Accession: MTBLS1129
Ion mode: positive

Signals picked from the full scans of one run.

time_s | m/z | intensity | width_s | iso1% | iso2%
231 | 860.466 | 8.9e3 | 3 | - | -
231 | 861.069 | 6.9e3 | 2 | - | -
231 | 742.656 | 6.5e3 | 2 | 48 | -
231 | 871.470 | 2.0e4 | 3 | - | -
231 | 624.761 | 7.0e3 | 3 | - | -
231 | 844.704 | 7.0e3 | 2 | - | -
231 | 361.200 | 6.0e3 | 2 | - | -
232 | 874.257 | 4.5e4 | 2 | - | -
232 | 728.883 | 4.5e4 | 2 | 6 | -
232 | 874.659 | 4.4e4 | 2 | - | -
232 | 722.559 | 4.1e4 | 2 | - | -
232 | 728.716 | 3.4e4 | 2 | 101 | -
232 | 722.391 | 3.2e4 | 2 | 101 | -
232 | 874.859 | 3.1e4 | 2 | 9 | -
232 | 871.264 | 2.4e4 | 2 | - | -
232 | 722.895 | 2.3e4 | 2 | - | -
232 | 729.215 | 2.3e4 | 2 | - | -
232 | 871.461 | 2.0e4 | 3 | - | -
232 | 871.061 | 1.9e4 | 2 | 20 | -
232 | 726.222 | 1.7e4 | 2 | - | -
232 | 874.057 | 1.6e4 | 2 | 88 | -
232 | 871.663 | 1.5e4 | 2 | - | -
232 | 722.225 | 1.4e4 | 2 | 47 | -
232 | 728.551 | 1.3e4 | 2 | 50 | -
232 | 875.244 | 1.2e4 | 2 | - | -
232 | 726.055 | 1.2e4 | 2 | 108 | -
232 | 882.045 | 1.0e4 | 2 | - | -
232 | 782.564 | 9.8e3 | 13 | 45 | -
232 | 882.244 | 9.1e3 | 3 | - | -
232 | 726.552 | 8.1e3 | 2 | - | -
232 | 393.225 | 8.0e3 | 3 | - | -
232 | 735.211 | 8.0e3 | 3 | - | -
232 | 878.653 | 7.3e3 | 2 | - | -
232 | 871.865 | 7.2e3 | 2 | - | -
232 | 870.867 | 6.9e3 | 3 | - | -
232 | 625.047 | 6.4e3 | 2 | - | -
232 | 806.238 | 1.2e4 | 2 | - | -
232 | 806.435 | 1.0e4 | 2 | - | -
232 | 806.031 | 9.7e3 | 3 | - | -
232 | 624.903 | 9.0e3 | 2 | - | -
232 | 878.855 | 7.8e3 | 3 | - | -
232 | 833.961 | 7.5e3 | 2 | - | -
232 | 308.221 | 7.3e3 | 2 | - | -
232 | 814.029 | 7.2e3 | 2 | - | -
232 | 813.621 | 7.1e3 | 2 | 29 | -
232 | 806.633 | 6.7e3 | 2 | - | -
232 | 906.481 | 1.4e4 | 2 | 160 | -
232 | 689.859 | 8.2e3 | 2 | - | -
232 | 680.361 | 6.5e3 | 3 | - | -
234 | 688.876 | 9.0e3 | 2 | 42 | -
234 | 807.930 | 1.3e4 | 2 | - | -
234 | 969.311 | 1.1e4 | 2 | - | -
234 | 969.512 | 9.7e3 | 2 | - | -
234 | 807.764 | 8.9e3 | 2 | 135 | -
234 | 808.262 | 8.8e3 | 3 | - | -
234 | 969.115 | 7.6e3 | 2 | 30 | -
234 | 969.720 | 6.4e3 | 2 | - | -
234 | 822.599 | 6.3e3 | 2 | - | -
235 | 822.436 | 7.0e3 | 3 | - | -
235 | 786.593 | 7.5e3 | 4 | - | -
235 | 663.612 | 6.9e3 | 2 | - | -
235 | 884.477 | 6.6e3 | 2 | - | -
235 | 783.422 | 1.3e4 | 2 | 53 | -
235 | 919.692 | 8.2e3 | 2 | - | -
235 | 783.170 | 7.4e3 | 2 | 151 | -
235 | 919.896 | 6.2e3 | 2 | - | -
236 | 626.940 | 6.7e3 | 3 | - | -
236 | 908.739 | 7.8e3 | 2 | 71 | -
236 | 908.987 | 8.0e3 | 3 | - | -
236 | 272.933 | 7.3e3 | 7 | - | -
236 | 399.769 | 6.1e3 | 22 | 46 | -
237 | 760.583 | 1.6e4 | 24 | - | -
237 | 950.263 | 1.3e4 | 2 | - | -
237 | 950.012 | 1.1e4 | 2 | 79 | -
237 | 760.422 | 7.7e3 | 2 | - | -
237 | 768.005 | 6.6e3 | 2 | - | -
237 | 767.804 | 6.1e3 | 2 | - | -
239 | 922.094 | 7.5e3 | 2 | - | -
240 | 761.585 | 7.1e3 | 13 | - | -
241 | 298.044 | 3.4e4 | 2 | - | -
241 | 188.919 | 1.0e4 | 1 | - | -
241 | 231.908 | 7.6e3 | 27 | - | -
241 | 273.956 | 7.0e3 | 4 | - | -
241 | 928.292 | 7.0e3 | 2 | - | -
241 | 928.093 | 6.3e3 | 2 | - | -
242 | 452.311 | 6.9e3 | 2 | - | -
242 | 272.933 | 6.7e3 | 3 | - | -
243 | 414.336 | 1.3e4 | 2 | 27 | -
244 | 603.972 | 6.5e3 | 2 | - | -
244 | 786.598 | 6.0e3 | 15 | - | -
244 | 611.791 | 8.1e3 | 2 | - | -
244 | 611.988 | 6.3e3 | 2 | - | -
244 | 554.245 | 4.1e4 | 2 | 22 | 7
244 | 462.267 | 4.0e4 | 3 | 24 | 7
244 | 480.277 | 1.1e4 | 3 | 32 | -
244 | 612.777 | 7.5e3 | 2 | - | -
245 | 846.946 | 2.3e4 | 2 | - | -
245 | 847.280 | 1.7e4 | 3 | - | -
245 | 846.780 | 1.4e4 | 3 | 159 | -
245 | 463.266 | 9.7e3 | 3 | 29 | -
245 | 538.275 | 9.6e3 | 3 | 36 | -
245 | 620.594 | 8.7e3 | 2 | - | -
245 | 621.583 | 7.7e3 | 2 | - | -
245 | 620.794 | 6.8e3 | 2 | - | -
245 | 621.387 | 6.6e3 | 2 | - | -
245 | 621.785 | 6.6e3 | 2 | - | -
245 | 630.388 | 9.7e3 | 2 | - | -
245 | 629.401 | 9.5e3 | 2 | - | -
245 | 629.599 | 8.6e3 | 2 | - | -
245 | 853.272 | 6.1e3 | 3 | - | -
245 | 639.195 | 9.2e3 | 2 | - | -
245 | 638.408 | 7.8e3 | 2 | - | -
245 | 639.392 | 7.0e3 | 2 | 60 | -
245 | 630.191 | 6.4e3 | 1 | - | -
246 | 648.201 | 7.9e3 | 2 | - | -
246 | 647.010 | 9.5e3 | 2 | - | -
246 | 647.998 | 8.5e3 | 2 | - | -
246 | 647.209 | 7.2e3 | 2 | - | -
246 | 543.004 | 6.6e3 | 2 | - | -
246 | 427.267 | 1.3e4 | 3 | 25 | -
246 | 656.806 | 1.1e4 | 2 | 47 | -
246 | 656.016 | 9.8e3 | 2 | - | -
246 | 655.815 | 9.7e3 | 2 | - | -
246 | 665.611 | 8.8e3 | 2 | - | -
246 | 551.172 | 7.3e3 | 2 | - | -
246 | 550.342 | 7.2e3 | 2 | 65 | -
246 | 656.608 | 6.9e3 | 2 | - | -
246 | 549.522 | 6.3e3 | 2 | - | -
247 | 557.682 | 1.0e4 | 2 | - | -
247 | 565.183 | 9.7e3 | 3 | 72 | -
247 | 664.621 | 9.6e3 | 2 | - | -
247 | 665.809 | 8.9e3 | 2 | - | -
247 | 664.818 | 8.5e3 | 2 | - | -
247 | 557.028 | 8.1e3 | 2 | - | -
247 | 558.510 | 7.6e3 | 2 | 52 | -
247 | 665.412 | 7.3e3 | 2 | 53 | -
247 | 666.604 | 6.2e3 | 2 | - | -
247 | 665.020 | 6.1e3 | 2 | - | -
247 | 565.016 | 1.1e4 | 2 | - | -
247 | 673.426 | 1.0e4 | 2 | - | -
247 | 673.626 | 9.2e3 | 2 | - | -
247 | 674.415 | 8.8e3 | 2 | - | -
247 | 674.614 | 8.6e3 | 2 | - | -
247 | 564.193 | 8.1e3 | 2 | 67 | -
247 | 674.213 | 7.7e3 | 2 | 62 | -
247 | 675.412 | 6.5e3 | 2 | - | -
247 | 683.221 | 1.1e4 | 2 | - | -
247 | 573.184 | 1.0e4 | 2 | - | -
247 | 682.233 | 9.5e3 | 2 | - | -
247 | 682.429 | 9.3e3 | 2 | - | -
247 | 571.698 | 9.0e3 | 2 | 53 | -
247 | 572.187 | 8.9e3 | 2 | - | -
247 | 572.696 | 8.7e3 | 2 | - | -
247 | 573.352 | 7.8e3 | 2 | - | -
248 | 579.692 | 1.4e4 | 3 | 47 | -
248 | 579.038 | 1.1e4 | 2 | - | -
248 | 571.531 | 1.0e4 | 2 | 46 | -
248 | 580.035 | 1.0e4 | 2 | - | -
248 | 572.353 | 1.0e4 | 3 | - | -
248 | 580.520 | 9.6e3 | 2 | 53 | -
248 | 692.028 | 9.0e3 | 2 | - | -
248 | 692.226 | 8.6e3 | 2 | - | -
248 | 296.117 | 8.5e3 | 2 | - | -
248 | 578.871 | 8.4e3 | 2 | 86 | -
248 | 683.020 | 8.0e3 | 2 | - | -
248 | 578.700 | 6.1e3 | 2 | 102 | -
248 | 587.034 | 1.4e4 | 2 | 56 | -
248 | 586.211 | 1.1e4 | 2 | 72 | -
248 | 587.858 | 1.0e4 | 2 | 54 | -
248 | 579.529 | 9.3e3 | 2 | 122 | -
248 | 699.839 | 8.5e3 | 2 | - | -
248 | 691.236 | 8.4e3 | 2 | - | -
248 | 700.832 | 8.1e3 | 2 | - | -
248 | 700.042 | 7.8e3 | 2 | - | -
248 | 299.110 | 7.5e3 | 3 | - | -
248 | 701.030 | 7.5e3 | 2 | - | -
248 | 586.043 | 7.2e3 | 2 | 133 | -
248 | 580.351 | 7.2e3 | 2 | 120 | -
248 | 593.712 | 1.1e4 | 2 | - | -
248 | 595.197 | 1.1e4 | 2 | - | -
248 | 586.865 | 9.7e3 | 2 | 127 | -
248 | 594.200 | 8.7e3 | 3 | 102 | -
248 | 691.033 | 8.0e3 | 2 | - | -
248 | 588.027 | 7.6e3 | 2 | - | -
248 | 708.847 | 6.9e3 | 2 | - | -
248 | 709.630 | 6.9e3 | 2 | 57 | -
248 | 594.369 | 1.5e4 | 2 | 58 | -
248 | 601.709 | 1.5e4 | 2 | - | -
248 | 593.542 | 1.1e4 | 3 | 55 | -
248 | 601.871 | 9.8e3 | 3 | 57 | -
248 | 601.541 | 9.1e3 | 2 | 132 | -
248 | 595.364 | 8.1e3 | 2 | - | -
249 | 609.871 | 1.0e4 | 2 | 64 | -
249 | 602.535 | 9.8e3 | 2 | - | -
249 | 602.703 | 9.7e3 | 2 | - | -
249 | 600.882 | 9.5e3 | 2 | 76 | -
249 | 593.548 | 9.3e3 | 2 | 63 | -
249 | 727.249 | 8.0e3 | 2 | - | -
249 | 726.255 | 7.8e3 | 2 | - | -
249 | 718.445 | 7.0e3 | 2 | - | -
249 | 717.448 | 7.0e3 | 2 | - | -
249 | 717.654 | 6.8e3 | 2 | - | -
249 | 726.454 | 6.7e3 | 2 | - | -
249 | 600.713 | 6.4e3 | 2 | 158 | -
249 | 609.046 | 1.4e4 | 1 | 56 | -
249 | 616.381 | 1.2e4 | 2 | 65 | -
249 | 608.218 | 1.0e4 | 2 | 72 | -
249 | 615.723 | 9.3e3 | 2 | 103 | -
249 | 255.942 | 9.1e3 | 3 | - | -
249 | 608.875 | 8.2e3 | 2 | 137 | -
249 | 609.705 | 6.7e3 | 2 | 96 | -
249 | 608.057 | 6.6e3 | 2 | 162 | -
249 | 727.448 | 6.5e3 | 2 | - | -
249 | 602.050 | 6.4e3 | 2 | - | -
249 | 616.552 | 1.1e4 | 2 | 59 | -
249 | 615.558 | 1.1e4 | 2 | - | -
249 | 623.883 | 1.0e4 | 2 | 58 | -
249 | 624.719 | 8.7e3 | 2 | - | -
249 | 736.050 | 6.4e3 | 2 | 69 | -
249 | 617.376 | 6.3e3 | 2 | - | -
249 | 735.064 | 6.3e3 | 2 | - | -
250 | 623.064 | 1.0e4 | 2 | 84 | -
250 | 622.895 | 8.9e3 | 2 | - | -
250 | 624.546 | 7.2e3 | 2 | - | -
250 | 631.065 | 1.1e4 | 2 | 65 | -
250 | 623.720 | 9.7e3 | 3 | - | -
250 | 630.234 | 9.5e3 | 1 | 68 | -
250 | 637.571 | 7.9e3 | 2 | 50 | -
250 | 637.736 | 7.1e3 | 2 | - | -
250 | 630.892 | 6.6e3 | 2 | 170 | -
250 | 638.230 | 6.4e3 | 1 | 128 | -
250 | 631.885 | 6.2e3 | 2 | 83 | -
250 | 375.232 | 6.1e3 | 2 | - | -
250 | 391.209 | 9.5e3 | 9 | 23 | -
250 | 638.397 | 8.7e3 | 2 | 77 | -
250 | 645.076 | 6.7e3 | 2 | - | -
250 | 645.903 | 6.7e3 | 2 | - | -
250 | 639.223 | 6.5e3 | 2 | - | -
251 | 645.733 | 7.2e3 | 2 | 50 | -
251 | 653.070 | 6.5e3 | 2 | - | -
251 | 653.241 | 6.3e3 | 2 | - | -
251 | 272.936 | 6.4e3 | 3 | - | -
253 | 471.183 | 2.3e4 | 2 | 18 | -
254 | 261.110 | 6.9e3 | 2 | - | -
254 | 272.933 | 6.8e3 | 11 | - | -
254 | 452.313 | 6.5e3 | 2 | - | -
255 | 382.154 | 1.2e4 | 2 | - | -
256 | 401.175 | 7.1e3 | 3 | 27 | 58
256 | 219.174 | 6.9e3 | 2 | - | -
256 | 481.142 | 3.8e4 | 4 | 17 | 7
256 | 470.136 | 2.2e4 | 3 | 22 | 88
256 | 434.161 | 8.3e3 | 3 | - | -
256 | 439.162 | 7.3e3 | 3 | - | -
256 | 272.936 | 6.8e3 | 3 | - | -
257 | 88.022 | 1.1e4 | 2 | - | -
257 | 401.181 | 8.6e3 | 2 | 22 | 48
257 | 479.143 | 3.5e4 | 4 | 17 | -
257 | 439.168 | 6.5e3 | 3 | - | -
258 | 202.216 | 1.5e4 | 2 | 13 | -
258 | 423.235 | 7.9e3 | 13 | 23 | -
259 | 295.225 | 2.6e4 | 3 | 20 | -
259 | 387.206 | 1.4e4 | 3 | 18 | -
259 | 290.074 | 9.1e3 | 5 | 15 | 45
259 | 277.216 | 3.1e4 | 3 | 16 | -
259 | 185.103 | 2.7e4 | 3 | 18 | -
259 | 194.107 | 2.1e4 | 3 | 20 | -
259 | 176.095 | 1.5e4 | 3 | - | -
259 | 261.110 | 4.1e4 | 3 | - | -
260 | 393.223 | 9.0e3 | 5 | - | -
261 | 221.163 | 1.7e4 | 2 | 11 | -
261 | 262.236 | 1.5e4 | 2 | - | -
261 | 272.933 | 6.9e3 | 6 | - | -
263 | 337.251 | 1.7e4 | 2 | 24 | -
263 | 448.305 | 1.5e4 | 2 | 25 | -
263 | 243.631 | 1.1e4 | 3 | - | -
263 | 485.289 | 8.8e3 | 1 | 55 | -
263 | 244.648 | 7.7e3 | 3 | - | -
263 | 273.149 | 7.0e3 | 3 | - | -
263 | 412.492 | 6.5e3 | 1 | - | -
264 | 425.251 | 1.2e4 | 2 | 24 | -
264 | 262.110 | 8.4e3 | 2 | - | -
264 | 115.960 | 8.1e3 | 4 | - | -
264 | 246.151 | 7.8e3 | 3 | - | -
265 | 362.138 | 3.4e4 | 2 | 19 | -
265 | 310.966 | 2.1e4 | 3 | 10 | 61
265 | 287.950 | 2.1e4 | 3 | - | -
265 | 269.939 | 1.7e4 | 3 | - | -
265 | 289.947 | 1.3e4 | 3 | - | -
265 | 271.936 | 1.1e4 | 3 | - | -
265 | 328.977 | 8.3e3 | 3 | - | -
266 | 181.086 | 1.3e4 | 2 | - | -
268 | 272.936 | 7.0e3 | 8 | - | -
269 | 464.281 | 1.2e4 | 3 | 24 | -
269 | 538.249 | 7.5e3 | 4 | 31 | -
271 | 279.095 | 3.8e4 | 1 | - | -
271 | 298.044 | 3.3e4 | 2 | - | -
271 | 188.920 | 1.2e4 | 1 | - | -
271 | 318.877 | 1.0e4 | 1 | - | -
271 | 231.908 | 8.4e3 | 31 | - | -
272 | 353.228 | 9.2e3 | 5 | 19 | -
274 | 557.220 | 8.4e3 | 2 | 28 | -
274 | 272.933 | 7.4e3 | 9 | - | -
276 | 377.226 | 1.3e4 | 3 | 20 | -
276 | 393.194 | 1.1e4 | 3 | 19 | -
276 | 287.173 | 7.4e3 | 3 | - | -
276 | 301.215 | 6.7e3 | 3 | - | -
277 | 367.135 | 6.3e3 | 3 | - | -
278 | 128.951 | 1.2e4 | 254 | - | -
278 | 250.177 | 7.7e3 | 7 | - | -
280 | 272.933 | 7.8e3 | 5 | - | -
280 | 185.114 | 6.9e3 | 20 | - | -
280 | 301.075 | 6.9e3 | 5 | - | -
281 | 272.936 | 7.4e3 | 10 | - | -
282 | 97.992 | 4.2e4 | 220 | - | -
282 | 271.188 | 1.2e4 | 2 | 14 | -
283 | 225.195 | 4.4e4 | 3 | - | -
283 | 259.124 | 1.0e4 | 2 | - | -
284 | 292.150 | 2.2e4 | 3 | 14 | -
284 | 292.153 | 2.1e4 | 3 | 15 | -
284 | 583.255 | 2.1e4 | 2 | 35 | 6
285 | 156.041 | 9.2e3 | 236 | - | -
285 | 418.262 | 6.6e3 | 3 | 26 | -
286 | 165.046 | 6.8e3 | 167 | - | -
288 | 272.933 | 7.6e3 | 8 | - | -
290 | 353.155 | 8.0e3 | 2 | 16 | -
290 | 355.261 | 7.8e3 | 3 | 22 | -
291 | 418.262 | 7.8e3 | 2 | - | -
292 | 309.131 | 2.9e4 | 3 | 14 | -
292 | 475.241 | 2.6e4 | 2 | 23 | -
292 | 239.966 | 8.1e3 | 96 | - | -
294 | 583.257 | 6.6e3 | 2 | 32 | -
294 | 299.183 | 2.7e4 | 3 | 14 | -
294 | 488.267 | 1.8e4 | 2 | 24 | -
294 | 472.302 | 1.5e4 | 3 | 27 | -
294 | 432.308 | 1.1e4 | 2 | 29 | -
294 | 244.638 | 9.7e3 | 3 | 34 | -
295 | 208.943 | 6.2e3 | 174 | - | -
295 | 130.967 | 2.4e4 | 30 | - | -
295 | 231.250 | 7.1e3 | 2 | - | -
296 | 408.395 | 1.1e4 | 2 | 24 | -
296 | 231.910 | 6.0e3 | 5 | - | -
298 | 583.253 | 9.9e3 | 2 | 33 | -
299 | 385.303 | 6.5e3 | 3 | - | -
299 | 288.287 | 7.3e3 | 2 | - | -
299 | 288.291 | 6.1e3 | 3 | - | -
301 | 279.095 | 3.8e4 | 2 | 14 | -
301 | 298.045 | 3.5e4 | 2 | - | -
301 | 88.953 | 2.0e4 | 3 | - | -
301 | 241.982 | 1.7e4 | 3 | - | -
301 | 198.940 | 1.5e4 | 1 | - | -
301 | 316.054 | 1.3e4 | 2 | - | -
301 | 188.919 | 1.3e4 | 1 | - | -
301 | 231.908 | 7.9e3 | 9 | - | -
301 | 273.955 | 6.8e3 | 10 | - | -
301 | 167.013 | 1.6e4 | 120 | - | -
301 | 488.270 | 1.1e4 | 3 | 24 | -
301 | 472.300 | 9.5e3 | 3 | 26 | -
301 | 432.310 | 9.1e3 | 2 | - | -
301 | 244.638 | 6.6e3 | 3 | - | -
302 | 123.040 | 1.2e4 | 261 | - | -
302 | 272.260 | 7.0e3 | 3 | - | -
304 | 158.961 | 1.0e4 | 134 | - | -
305 | 288.287 | 2.7e4 | 3 | 18 | -
305 | 375.212 | 2.0e4 | 3 | 21 | -
305 | 272.936 | 7.2e3 | 4 | - | -
306 | 301.216 | 6.0e3 | 4 | - | -
306 | 318.107 | 1.4e4 | 4 | - | -
306 | 535.205 | 4.3e4 | 3 | 21 | 106
307 | 320.102 | 6.9e3 | 4 | - | -
307 | 407.239 | 7.8e3 | 4 | - | -
308 | 254.249 | 4.7e4 | 2 | 15 | -
309 | 231.907 | 6.0e3 | 3 | - | -
310 | 255.945 | 1.2e4 | 104 | - | -
310 | 368.279 | 1.1e4 | 2 | - | -
311 | 388.306 | 1.4e4 | 3 | 20 | -
312 | 256.299 | 7.0e3 | 2 | - | -
312 | 410.410 | 1.2e4 | 3 | 28 | -
312 | 375.213 | 3.3e4 | 3 | 19 | 5
312 | 407.240 | 1.3e4 | 3 | 24 | -
313 | 230.246 | 4.8e4 | 3 | 14 | -
313 | 344.281 | 2.5e4 | 2 | 18 | -
314 | 272.933 | 7.9e3 | 10 | - | -
316 | 359.220 | 1.2e4 | 3 | 23 | -
317 | 272.936 | 7.4e3 | 3 | - | -
317 | 238.216 | 6.2e3 | 3 | - | -
317 | 142.976 | 3.3e4 | 228 | - | -
319 | 320.253 | 1.1e4 | 3 | - | -
319 | 174.128 | 4.8e4 | 3 | 10 | -
319 | 298.274 | 2.4e4 | 2 | 20 | -
319 | 391.245 | 6.4e3 | 3 | - | -
321 | 61.008 | 7.5e3 | 134 | - | -
323 | 272.933 | 7.8e3 | 4 | - | -
323 | 239.966 | 7.8e3 | 24 | - | -
324 | 279.233 | 7.8e3 | 3 | - | -
324 | 358.295 | 1.0e4 | 2 | - | -
325 | 437.193 | 2.5e4 | 3 | 23 | 5
325 | 414.319 | 1.3e4 | 3 | 27 | -
325 | 359.220 | 1.0e4 | 3 | 21 | -
325 | 415.210 | 8.1e3 | 3 | 27 | -
325 | 453.168 | 6.2e3 | 4 | 30 | -
